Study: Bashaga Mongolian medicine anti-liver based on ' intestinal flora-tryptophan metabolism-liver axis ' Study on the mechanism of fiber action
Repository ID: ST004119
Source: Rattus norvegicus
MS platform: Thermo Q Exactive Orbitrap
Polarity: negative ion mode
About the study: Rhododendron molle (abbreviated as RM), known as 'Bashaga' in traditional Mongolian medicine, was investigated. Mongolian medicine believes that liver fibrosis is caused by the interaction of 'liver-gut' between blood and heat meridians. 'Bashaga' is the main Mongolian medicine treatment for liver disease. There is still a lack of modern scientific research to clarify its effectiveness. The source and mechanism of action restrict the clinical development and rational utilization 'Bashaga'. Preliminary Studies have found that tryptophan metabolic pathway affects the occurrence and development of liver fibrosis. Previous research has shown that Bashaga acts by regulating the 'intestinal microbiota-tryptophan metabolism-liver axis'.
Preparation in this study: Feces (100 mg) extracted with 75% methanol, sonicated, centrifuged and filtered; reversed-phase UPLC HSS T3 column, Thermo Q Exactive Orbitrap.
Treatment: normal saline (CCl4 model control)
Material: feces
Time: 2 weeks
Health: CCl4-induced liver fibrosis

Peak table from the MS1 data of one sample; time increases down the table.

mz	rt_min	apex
369.1367	8.68	1.1e5
217.8650	8.68	1.0e5
242.8872	8.68	8.0e4
249.1494	8.68	7.6e4
548.2972	8.68	7.4e4
387.2905	8.68	7.2e4
234.8555	8.68	6.5e4
343.2682	8.68	4.9e4
523.3095	8.68	4.6e4
435.3486	8.68	4.5e4
358.8414	8.68	3.1e4
449.3269	8.68	2.7e4
473.3271	8.72	4.9e4
501.3200	8.72	4.2e4
491.3380	8.76	2.1e5
451.1430	8.76	1.7e5
464.0941	8.76	1.7e5
461.3275	8.76	1.3e5
580.3336	8.76	1.2e5
461.1722	8.76	6.5e4
179.8410	8.76	6.2e4
428.1175	8.76	6.0e4
513.3207	8.76	4.1e4
453.1397	8.76	4.0e4
365.2695	8.76	2.9e4
418.1584	8.79	3.7e5
135.9698	8.79	3.6e5
471.3479	8.79	3.1e5
481.1701	8.79	2.9e5
382.1816	8.79	2.8e5
434.1527	8.79	2.6e5
447.1898	8.79	2.4e5
444.1814	8.79	2.4e5
545.1143	8.79	2.3e5
467.1718	8.79	2.1e5
397.1891	8.79	2.0e5
499.1092	8.79	1.9e5
435.2338	8.79	1.9e5
443.3167	8.79	1.6e5
442.1661	8.79	1.5e5
428.1868	8.79	1.5e5
433.2956	8.79	1.4e5
440.1869	8.79	1.4e5
226.9087	8.79	1.2e5
457.2959	8.79	8.1e4
189.8610	8.79	7.8e4
562.1041	8.79	7.7e4
170.8866	8.79	7.6e4
449.1852	8.79	6.7e4
403.1796	8.79	6.6e4
177.8440	8.79	6.2e4
625.4676	8.79	6.2e4
464.1802	8.79	5.8e4
567.0966	8.79	5.8e4
154.8677	8.79	5.4e4
301.0332	8.79	4.8e4
178.8392	8.79	4.5e4
436.1494	8.79	3.9e4
134.8880	8.79	3.3e4
165.9156	8.79	1.6e4
155.8645	8.83	3.4e5
118.8984	8.83	3.3e5
234.8194	8.83	3.1e5
150.8885	8.83	3.1e5
247.8922	8.83	2.8e5
595.2366	8.83	2.6e5
631.2132	8.83	1.8e5
213.8826	8.83	1.7e5
120.8954	8.83	1.5e5
494.1057	8.83	1.4e5
138.8889	8.83	1.4e5
618.2102	8.83	1.4e5
578.2470	8.83	1.3e5
492.1088	8.83	1.3e5
167.8357	8.83	1.3e5
169.8329	8.83	1.2e5
220.8725	8.83	1.2e5
199.8503	8.83	1.2e5
257.2122	8.83	1.1e5
582.2327	8.83	1.1e5
182.9185	8.83	1.1e5
633.2099	8.83	1.0e5
244.8964	8.83	9.2e4
246.8947	8.83	9.0e4
196.8107	8.83	8.5e4
383.3169	8.83	8.3e4
572.2112	8.83	8.3e4
714.4708	8.83	8.1e4
152.8855	8.83	8.1e4
620.2067	8.83	7.9e4
249.8918	8.83	7.4e4
162.9128	8.83	7.2e4
241.7930	8.83	6.6e4
186.8633	8.83	6.4e4
191.8577	8.83	6.3e4
209.9484	8.83	6.3e4
160.9345	8.83	6.1e4
253.7937	8.83	5.6e4
197.9057	8.83	5.1e4
228.9043	8.83	4.6e4
509.3298	8.83	4.4e4
329.0282	8.83	4.4e4
279.7672	8.83	4.4e4
584.2297	8.83	4.4e4
195.1383	8.83	4.1e4
203.7985	8.83	4.0e4
533.3848	8.83	3.9e4
232.8249	8.83	3.8e4
232.9313	8.83	2.1e4
180.8302	8.83	1.7e4
249.9969	8.83	1.4e4
719.5308	8.86	1.5e5
236.8168	8.86	9.9e4
356.0472	8.86	7.3e4
226.8298	8.86	6.9e4
218.8244	8.86	6.9e4
235.8198	8.86	6.3e4
328.0522	8.86	5.7e4
535.3094	8.86	5.2e4
225.1492	8.86	4.6e4
270.7783	8.86	3.5e4
481.2984	8.86	3.5e4
237.8168	8.86	1.9e4
441.2314	8.90	9.4e4
591.3187	8.90	8.9e4
507.3687	8.90	8.6e4
966.5749	8.90	4.6e4
133.9225	8.90	2.7e4
489.8239	8.90	2.1e4
439.2465	8.93	3.2e5
551.3435	8.93	2.3e5
225.8969	8.93	6.8e4
481.2573	8.93	6.8e4
477.3585	8.93	6.5e4
511.2733	8.93	4.4e4
340.8546	8.93	3.1e4
199.8861	8.93	3.0e4
227.8941	8.93	2.3e4
122.0235	8.93	2.3e4
603.4264	8.93	1.8e4
389.2699	8.97	2.3e5
257.2121	8.97	1.4e5
583.4576	8.97	1.4e5
409.2959	8.97	1.3e5
585.3521	8.97	1.0e5
488.1555	8.97	8.5e4
293.2486	8.97	8.2e4
636.3491	8.97	7.2e4
413.2683	8.97	6.5e4
524.1320	8.97	5.4e4
640.2918	8.97	5.4e4
526.1284	8.97	4.8e4
506.3245	8.97	4.5e4
229.8739	8.97	2.7e4
120.8976	8.97	2.4e4
473.3273	9.01	2.7e5
447.3481	9.01	6.5e4
216.8760	9.01	6.3e4
390.1610	9.01	5.2e4
415.2854	9.01	3.8e4
494.7895	9.01	3.6e4
501.3201	9.01	3.5e4
269.9064	9.01	2.7e4
297.8269	9.01	2.5e4
106.0397	9.04	1.6e5
215.8680	9.04	1.4e5
719.5312	9.04	1.3e5
217.8650	9.04	1.1e5
401.2697	9.04	6.3e4
457.3330	9.04	6.2e4
489.3223	9.04	5.7e4
242.8873	9.04	5.2e4
163.8459	9.04	5.1e4
508.3722	9.04	4.2e4
244.8844	9.04	2.3e4
316.7785	9.04	2.2e4
469.3324	9.08	3.0e5
163.8964	9.08	8.5e4
535.4000	9.08	4.6e4
471.3107	9.08	2.7e4
362.7837	9.08	2.3e4
148.9380	9.08	2.2e4
397.1688	9.11	3.5e5
375.2905	9.11	3.2e5
297.2434	9.11	2.0e5
513.3195	9.11	1.9e5
495.3096	9.11	1.6e5
491.3380	9.11	1.2e5
325.2748	9.11	7.7e4
447.3118	9.11	7.0e4
530.3102	9.11	4.7e4
115.9236	9.11	3.9e4
391.2257	9.11	2.7e4
622.2034	9.15	2.0e5
443.3168	9.15	1.5e5
467.3149	9.15	1.4e5
545.2573	9.15	1.3e5
711.4169	9.15	1.2e5
685.3479	9.15	8.0e4
119.8987	9.15	6.9e4
134.8880	9.15	6.4e4
541.3191	9.15	6.2e4
437.3272	9.15	6.2e4
180.8392	9.15	5.2e4
513.2888	9.15	4.6e4
499.3099	9.15	4.3e4
611.2494	9.15	3.7e4
573.4156	9.15	3.5e4
178.8391	9.15	3.4e4
100.9245	9.15	2.9e4
636.2712	9.15	1.4e4
135.9698	9.18	4.1e5
218.8760	9.18	4.0e5
602.2907	9.18	1.8e5
120.8955	9.18	1.7e5
194.9052	9.18	1.6e5
119.9458	9.18	1.6e5
592.2629	9.18	1.5e5
609.2524	9.18	1.4e5
189.8608	9.18	1.4e5
169.8331	9.18	1.2e5
148.9691	9.18	1.2e5
167.8358	9.18	1.0e5
220.8725	9.18	1.0e5
176.8424	9.18	1.0e5
258.9158	9.18	1.0e5
473.3637	9.18	9.5e4
338.8590	9.18	9.5e4
326.9033	9.18	8.8e4
248.9602	9.18	8.6e4
441.2680	9.18	7.7e4
469.3105	9.18	7.6e4
147.9619	9.18	7.1e4
148.9178	9.18	6.7e4
316.9478	9.18	6.7e4
157.9697	9.18	6.0e4
170.8866	9.18	5.9e4
186.8633	9.18	5.4e4
121.9428	9.18	4.8e4
663.3570	9.18	4.7e4
321.0435	9.18	4.0e4
190.8583	9.18	3.7e4
539.3033	9.18	3.2e4
474.8342	9.18	3.2e4
128.8769	9.18	1.7e4
152.8855	9.22	2.0e5
146.9225	9.22	1.6e5
589.3027	9.22	1.1e5
466.3304	9.22	1.0e5
519.0725	9.22	7.5e4
356.2806	9.22	7.3e4
226.8299	9.22	7.1e4
452.2783	9.22	6.8e4
517.0757	9.22	5.5e4
217.8776	9.22	5.3e4
390.1609	9.22	5.2e4
157.9302	9.22	5.0e4
177.9077	9.22	4.9e4
605.4422	9.22	4.8e4
115.9149	9.22	4.2e4
521.2938	9.22	4.1e4
270.7784	9.22	3.7e4
249.9968	9.22	3.5e4
161.0096	9.22	3.4e4
145.0499	9.22	1.7e4
138.9057	9.22	1.6e4
728.4876	9.22	1.6e4
538.3232	9.25	1.4e5
511.3054	9.25	8.8e4
463.3431	9.25	5.5e4
350.2702	9.25	4.7e4
461.3639	9.25	3.7e4
547.3490	9.29	2.3e5
594.3777	9.29	1.5e5
429.3009	9.29	3.1e4
355.8494	9.29	2.7e4
638.4718	9.29	2.3e4
259.9503	9.29	1.9e4
113.0231	9.29	1.6e4
459.3118	9.33	1.3e5
283.2279	9.33	1.3e5
621.4010	9.33	9.8e4
244.0045	9.33	3.2e4
259.8162	9.33	2.7e4
606.4453	9.33	2.4e4
227.8942	9.33	2.4e4
111.0188	9.33	2.2e4
554.7192	9.33	2.1e4
222.8294	9.36	6.9e4
236.8169	9.36	5.5e4
481.3537	9.36	4.4e4
523.3485	9.36	4.1e4
527.3044	9.36	4.0e4
186.8970	9.36	2.8e4
123.0076	9.36	2.4e4
447.3482	9.39	3.1e5
413.3064	9.39	2.5e5
173.9253	9.39	1.9e5
163.8965	9.39	1.1e5
217.8651	9.39	9.0e4
225.8969	9.39	6.0e4
157.8619	9.39	5.2e4
163.8460	9.39	4.9e4
358.8412	9.39	4.3e4
252.9161	9.39	3.9e4
235.8198	9.39	3.6e4
189.8503	9.39	3.5e4
324.8464	9.39	3.3e4
295.7360	9.39	3.2e4
415.1395	9.39	3.0e4
198.8638	9.39	3.0e4
176.8362	9.39	2.4e4
239.9031	9.39	2.3e4
154.8677	9.39	2.2e4
206.8239	9.39	2.2e4
367.9063	9.39	2.2e4
177.0913	9.39	2.1e4
335.8629	9.39	2.1e4
206.9212	9.39	1.8e4
200.8509	9.39	1.3e4
207.8362	9.43	1.3e5
125.8720	9.43	1.3e5
215.8680	9.43	1.2e5
219.8449	9.43	7.6e4
119.9064	9.43	6.8e4
224.8266	9.43	6.8e4
127.8691	9.43	6.7e4
435.3119	9.43	5.9e4
232.8584	9.43	4.9e4
715.5007	9.43	4.5e4
284.8412	9.43	4.1e4
425.2831	9.43	3.5e4
159.8591	9.43	3.1e4
242.8873	9.43	3.1e4
404.8463	9.43	2.4e4
348.8126	9.43	2.4e4
481.2583	9.43	2.2e4
178.8332	9.43	1.9e4
480.2868	9.43	1.9e4
178.9150	9.43	1.8e4
191.8457	9.43	1.8e4
129.9352	9.46	1.1e5
471.3480	9.46	5.2e4
161.8489	9.46	4.4e4
343.8933	9.46	4.1e4
165.8936	9.46	3.4e4
234.8554	9.46	2.9e4
174.9255	9.46	2.5e4
353.8490	9.46	2.1e4
238.9314	9.46	1.9e4
403.2854	9.50	3.6e5
455.3168	9.50	2.1e5
433.3324	9.50	2.0e5
523.3076	9.50	6.2e4
337.8616	9.50	2.6e4
185.9254	9.50	2.0e4
505.2265	9.53	2.3e5
498.1925	9.53	2.0e5
427.2829	9.53	1.5e5
452.1878	9.53	1.4e5
553.1201	9.53	1.3e5
593.3696	9.53	9.5e4
431.3163	9.53	6.4e4
698.9102	9.53	5.8e4
224.8032	9.53	3.4e4
491.2830	9.53	3.1e4
512.3064	9.53	2.8e4
465.2312	9.53	2.8e4
527.3389	9.53	2.5e4
135.9012	9.53	2.5e4
112.9844	9.57	4.0e5
471.3114	9.57	3.5e5
118.8985	9.57	1.6e5
436.1920	9.57	1.5e5
430.1455	9.57	1.4e5
120.8955	9.57	1.0e5
537.3197	9.57	8.6e4
152.8856	9.57	7.2e4
411.1271	9.57	6.0e4
413.1236	9.57	5.6e4
494.2971	9.57	4.4e4
443.2804	9.57	4.1e4
328.0525	9.57	3.9e4
330.8994	9.57	3.5e4
430.8716	9.57	2.9e4
462.8786	9.57	2.8e4
251.0924	9.57	2.8e4
342.8547	9.57	2.5e4
116.9331	9.57	2.4e4
145.9179	9.57	1.4e4
564.3386	9.60	1.3e5
321.0437	9.60	5.7e4
635.4524	9.60	3.7e4
391.2162	9.60	2.7e4
603.4268	9.60	2.5e4
129.0546	9.60	2.2e4
580.2177	9.64	3.3e5
498.3443	9.64	3.1e5
150.8886	9.64	2.6e5
616.1945	9.64	2.2e5
